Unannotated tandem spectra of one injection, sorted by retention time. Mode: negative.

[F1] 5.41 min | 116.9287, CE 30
strong (>30%): 116.9288
weak (<5%): 73.0297 99.9259

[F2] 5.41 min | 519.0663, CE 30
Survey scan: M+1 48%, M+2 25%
strong (>30%): 116.9293 229.2191 314.1002 348.0124 349.0097 447.8139

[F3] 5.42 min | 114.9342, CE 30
strong (>30%): 114.9343
weak (<5%): 46.9662 79.1043 84.1466

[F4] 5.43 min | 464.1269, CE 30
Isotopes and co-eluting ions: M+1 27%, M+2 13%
strong (>30%): 61.9885
weak (<5%): 116.9289 142.1258 419.0510

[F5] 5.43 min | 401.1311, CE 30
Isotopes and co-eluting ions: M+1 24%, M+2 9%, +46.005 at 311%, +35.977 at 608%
strong (>30%): 269.0343
medium (5-30%): 251.0247 270.0357
weak (<5%): 117.1176 232.8471 269.0712

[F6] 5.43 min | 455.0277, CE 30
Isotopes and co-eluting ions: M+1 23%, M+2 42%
strong (>30%): 391.2341 409.2448
medium (5-30%): 100.9339 119.8953 157.0372 168.9899 188.9034 419.0532

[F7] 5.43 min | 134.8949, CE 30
strong (>30%): 134.8950
medium (5-30%): 134.8674
weak (<5%): 134.0478 135.0457

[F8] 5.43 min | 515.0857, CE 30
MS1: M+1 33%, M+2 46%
strong (>30%): 347.0115
medium (5-30%): 347.0625 348.0119 461.0991
weak (<5%): 69.9568

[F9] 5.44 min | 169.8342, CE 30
strong (>30%): 125.0247 132.8683 134.8656 169.8349
medium (5-30%): 88.1012 118.1271 133.9604 165.9976

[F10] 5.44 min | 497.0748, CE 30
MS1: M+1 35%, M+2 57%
strong (>30%): 54.0321 381.1187 453.7903 461.0996

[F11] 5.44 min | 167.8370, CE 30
strong (>30%): 132.8681 167.8369
weak (<5%): 95.0141 123.0096 123.0466 125.0250 132.9103 138.9298

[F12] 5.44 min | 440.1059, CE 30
strong (>30%): 74.5286 74.8781 77.5625 331.3066

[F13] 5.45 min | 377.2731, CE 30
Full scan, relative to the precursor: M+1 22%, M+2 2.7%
strong (>30%): 116.9286
medium (5-30%): 55.0155 84.9942 164.8094 304.1561 358.8511

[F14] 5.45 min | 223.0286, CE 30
strong (>30%): 223.0287
weak (<5%): 94.8707 193.8736

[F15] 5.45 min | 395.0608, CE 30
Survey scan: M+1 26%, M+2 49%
strong (>30%): 50.2233 55.3676 59.7852 62.9688 71.1238 87.3778 105.1945 149.2606 165.7659 213.5391 230.6834 240.3706 269.0366 350.4652

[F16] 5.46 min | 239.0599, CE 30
strong (>30%): 223.0287 224.0290
medium (5-30%): 91.0222 225.0260
weak (<5%): 223.0002 223.0075

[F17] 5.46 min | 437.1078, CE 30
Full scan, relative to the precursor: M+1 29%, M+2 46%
strong (>30%): 269.0342
medium (5-30%): 270.0354 401.1340
weak (<5%): 64.8966 113.0140 116.9286 152.9960 246.8008 269.0710 287.0455 293.1129 303.1487 383.1240 419.3616 437.1093

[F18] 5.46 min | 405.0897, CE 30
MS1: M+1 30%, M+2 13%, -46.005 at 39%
strong (>30%): 226.9877 269.0341
medium (5-30%): 318.9388 337.0591 351.9914

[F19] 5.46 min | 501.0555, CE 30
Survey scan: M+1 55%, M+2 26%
strong (>30%): 116.9290 231.0153 439.0209 454.0074 472.0217 501.0561
medium (5-30%): 321.1973

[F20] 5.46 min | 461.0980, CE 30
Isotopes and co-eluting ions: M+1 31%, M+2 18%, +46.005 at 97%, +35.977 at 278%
strong (>30%): 461.0994
medium (5-30%): 329.0030 347.0124 459.4476

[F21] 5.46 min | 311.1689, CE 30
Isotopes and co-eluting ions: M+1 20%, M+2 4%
strong (>30%): 311.1689
weak (<5%): 311.0739 311.0937 311.2629

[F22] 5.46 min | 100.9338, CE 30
strong (>30%): 100.9338
weak (<5%): 59.0140 73.0298 99.0782

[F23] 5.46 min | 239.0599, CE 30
strong (>30%): 223.0286 224.0291
medium (5-30%): 91.0222 225.0261

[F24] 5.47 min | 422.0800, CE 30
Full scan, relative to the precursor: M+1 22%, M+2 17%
strong (>30%): 61.9884
medium (5-30%): 64.6741 112.3763 130.2214 155.7294 417.5026

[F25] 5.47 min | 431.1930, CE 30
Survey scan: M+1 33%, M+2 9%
strong (>30%): 431.1929
medium (5-30%): 100.9339 139.1292 162.9167 178.9114 413.1836

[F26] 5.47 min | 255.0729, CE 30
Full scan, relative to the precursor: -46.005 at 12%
strong (>30%): 53.0795 65.9436 116.9567 151.0990 215.1029

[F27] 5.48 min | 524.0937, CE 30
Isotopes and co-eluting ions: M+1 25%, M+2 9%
strong (>30%): 61.9885
medium (5-30%): 140.9444 140.9898 214.8759 224.9781 314.8604 391.2374 392.2424

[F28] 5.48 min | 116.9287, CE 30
strong (>30%): 116.9288
weak (<5%): 73.0296 99.9259

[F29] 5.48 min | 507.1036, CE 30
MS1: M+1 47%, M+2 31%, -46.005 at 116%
strong (>30%): 461.0993
medium (5-30%): 184.7802 239.0289 401.7087 408.1085 415.0650 462.0984

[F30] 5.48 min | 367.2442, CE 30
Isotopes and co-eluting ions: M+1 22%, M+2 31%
strong (>30%): 57.8511 141.1705 239.7546 348.3581

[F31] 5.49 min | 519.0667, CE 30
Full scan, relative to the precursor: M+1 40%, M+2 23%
strong (>30%): 116.9285 149.0379 200.8458 246.7995 296.0107 348.0158 349.0104 370.0486 407.8707

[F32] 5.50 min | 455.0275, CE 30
strong (>30%): 391.2339 409.2445
medium (5-30%): 116.9292 116.9824 123.8939

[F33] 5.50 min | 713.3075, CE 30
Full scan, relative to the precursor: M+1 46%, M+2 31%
strong (>30%): 311.1689
medium (5-30%): 312.1735
weak (<5%): 120.1091 172.1257 311.1326 420.3830

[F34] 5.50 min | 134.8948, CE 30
strong (>30%): 134.8949
medium (5-30%): 134.8673
weak (<5%): 134.0476 134.9158 134.9221 134.9396

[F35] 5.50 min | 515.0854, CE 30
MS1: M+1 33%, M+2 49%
strong (>30%): 347.0113
medium (5-30%): 348.0144 461.0977
weak (<5%): 159.0785 325.9851 434.1955 476.1712

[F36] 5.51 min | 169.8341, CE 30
strong (>30%): 125.0249 132.8676 134.8657 169.8348

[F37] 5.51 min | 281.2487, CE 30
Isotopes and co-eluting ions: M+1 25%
strong (>30%): 281.2486
medium (5-30%): 146.3577

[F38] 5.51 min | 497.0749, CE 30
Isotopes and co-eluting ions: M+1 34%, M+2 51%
strong (>30%): 461.0977
medium (5-30%): 100.9341 116.9292 274.8819 281.0231 311.1711 462.1027
weak (<5%): 190.0987

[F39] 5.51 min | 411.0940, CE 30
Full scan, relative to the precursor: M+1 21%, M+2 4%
strong (>30%): 347.1325 348.1343 411.0952
medium (5-30%): 99.9260 311.1708 349.1359
weak (<5%): 254.8812 277.9340

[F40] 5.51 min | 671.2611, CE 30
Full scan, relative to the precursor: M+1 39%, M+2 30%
strong (>30%): 311.1691
medium (5-30%): 152.9960 255.2330 312.1728
weak (<5%): 83.0884 121.9939 167.1923 384.9699 607.2117

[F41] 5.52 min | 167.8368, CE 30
strong (>30%): 132.8681 167.8369
weak (<5%): 95.0136 123.0093 123.0459 125.0253 152.0122

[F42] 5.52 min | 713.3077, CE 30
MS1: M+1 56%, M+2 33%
strong (>30%): 311.1688 312.1725
medium (5-30%): 279.2346 313.1678
weak (<5%): 98.0713 130.8554 255.2353 347.1013 455.4971

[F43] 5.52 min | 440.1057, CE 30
strong (>30%): 53.7589 142.7198 253.4619 311.1690

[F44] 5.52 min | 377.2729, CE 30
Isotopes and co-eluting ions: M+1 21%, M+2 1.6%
strong (>30%): 116.9290
medium (5-30%): 117.9286 358.8480 359.0975 359.7426

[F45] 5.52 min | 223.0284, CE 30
strong (>30%): 223.0288
weak (<5%): 55.6742 82.5653 168.7323

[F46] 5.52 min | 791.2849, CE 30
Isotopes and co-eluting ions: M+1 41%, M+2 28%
strong (>30%): 311.1690
medium (5-30%): 312.1747
weak (<5%): 229.8491 311.1216 311.1352 311.2158 625.0283

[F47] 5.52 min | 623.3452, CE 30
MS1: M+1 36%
strong (>30%): 311.1691
medium (5-30%): 84.4210 97.1945 116.9284 312.1740
weak (<5%): 101.1609 115.7780 210.4864

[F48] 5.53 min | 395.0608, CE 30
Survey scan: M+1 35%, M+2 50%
strong (>30%): 311.1698
medium (5-30%): 57.9327 80.9136 116.9295 178.0173 195.0944

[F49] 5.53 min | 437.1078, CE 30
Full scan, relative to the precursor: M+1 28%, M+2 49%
strong (>30%): 269.0342
medium (5-30%): 270.0353 311.1697 401.1305
weak (<5%): 67.0102 269.0710 391.2956 419.3696

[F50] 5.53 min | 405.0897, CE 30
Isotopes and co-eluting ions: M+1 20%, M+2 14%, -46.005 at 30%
strong (>30%): 226.9877 269.0355
medium (5-30%): 215.9504 325.3364

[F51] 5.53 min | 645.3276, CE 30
strong (>30%): 311.1692
medium (5-30%): 175.0761 241.0519 312.1729 359.0940 469.1339
weak (<5%): 107.8478 151.8150 293.0514 311.2159 491.2472

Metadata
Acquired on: Thermo Orbitrap Exploris 120
This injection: group: psychrophile; material: sterilized milk culture; treatment: psychrophilic isolate inoculated, 6.5 C for 10 days; strain: isolate D73; method: negative ion mode; chromatography: Reversed phase; ACQUITY UPLC HSS T3 (150 x 2.1mm,1.8um)
Title: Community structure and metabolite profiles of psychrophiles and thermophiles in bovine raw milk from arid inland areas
